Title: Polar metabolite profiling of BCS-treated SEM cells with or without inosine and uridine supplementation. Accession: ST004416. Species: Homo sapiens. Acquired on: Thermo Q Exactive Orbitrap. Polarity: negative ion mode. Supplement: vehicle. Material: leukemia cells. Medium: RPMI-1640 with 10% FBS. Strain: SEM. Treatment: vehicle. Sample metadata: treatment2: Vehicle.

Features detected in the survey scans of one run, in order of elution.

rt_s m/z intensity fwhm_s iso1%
735 117.021 3.3e5 10 -
735 116.989 5.7e4 14 -
735 397.043 4.9e4 35 -
735 162.021 4.1e4 25 -
735 342.076 3.5e4 5 -
735 151.041 3.0e4 7 -
736 216.015 8.0e5 30 -
736 158.995 1.2e5 14 -
736 323.062 1.1e5 13 -
736 265.056 4.6e4 41 -
737 112.990 4.0e5 32 -
737 238.979 6.8e4 55 -
737 181.027 4.5e4 28 -
737 554.966 4.4e4 11 -
737 333.019 3.6e4 24 -
737 194.047 3.2e4 7 -
739 128.000 5.6e4 78 -
739 474.897 4.1e4 12 -
739 241.217 3.7e4 7 -
740 512.955 1.8e5 26 -
740 277.056 1.2e5 45 -
740 533.078 5.9e4 17 -
740 152.982 4.0e4 16 -
740 454.092 3.6e4 17 -
740 150.003 2.8e4 16 -
741 112.989 3.0e5 6 -
741 353.036 9.9e4 18 -
741 381.031 8.5e4 12 -
741 336.327 5.9e4 18 -
741 315.995 5.8e4 19 -
741 96.962 2.9e4 18 -
741 159.067 2.8e4 12 -
742 451.073 2.5e5 37 -
742 579.028 2.0e5 13 20
742 515.088 1.5e5 25 -
742 101.061 5.3e4 103 -
742 371.025 4.3e4 26 -
742 131.084 4.0e4 19 -
742 299.880 4.0e4 46 -
742 238.892 3.4e4 11 -
742 135.046 2.7e4 12 -
743 128.037 9.7e5 11 -
743 387.057 8.2e4 24 -
743 428.932 6.1e4 50 -
743 146.995 6.0e4 16 -
743 236.106 4.3e4 8 -
743 505.064 3.8e4 12 -
743 173.046 3.6e4 14 -
743 413.014 2.9e4 11 -
743 120.974 2.9e4 10 -
745 321.046 2.4e5 17 15
745 269.131 3.4e4 11 -
745 161.037 3.3e4 18 -
746 312.036 9.1e5 19 -
746 80.965 5.7e5 5 -
746 174.964 4.2e4 8 -
746 134.917 2.5e4 12 -
747 361.041 4.5e5 17 -
747 199.008 1.4e5 54 -
747 504.984 6.2e4 31 -
747 452.076 5.8e4 17 -
747 198.064 5.1e4 11 -
747 559.097 4.8e4 19 -
747 490.874 4.7e4 35 -
747 403.052 4.2e4 43 -
747 224.907 3.7e4 24 -
747 85.004 2.5e4 5 -
748 349.041 1.1e6 18 13
748 111.010 7.5e5 171 -
748 341.015 6.1e4 22 -
748 356.026 5.7e4 18 -
748 144.032 3.4e4 16 -
748 208.987 3.3e4 17 -
749 99.009 5.4e5 7 -
749 313.039 1.5e5 14 -
749 188.996 5.2e4 10 -
749 277.020 3.6e4 59 -
749 516.092 3.1e4 16 -
749 221.031 2.9e4 11 -
749 417.067 2.7e4 5 -
749 241.218 2.6e4 10 -
751 145.016 7.1e5 7 -
751 112.989 2.9e5 32 -
751 345.058 1.6e5 13 -
751 232.925 1.6e5 6 -
751 392.036 7.5e4 31 -
751 189.014 5.7e4 14 -
751 173.958 4.3e4 20 -
751 523.988 4.2e4 14 -
751 411.047 3.8e4 16 -
751 226.182 3.0e4 10 -
751 126.987 2.6e4 6 -
752 198.005 1.4e6 101 -
752 521.983 6.8e5 32 -
752 426.937 4.7e5 54 -
752 117.021 3.7e5 11 -
752 503.981 2.6e5 28 -
752 157.015 1.8e5 20 -
752 495.080 5.4e4 36 -
752 210.034 3.7e4 42 -
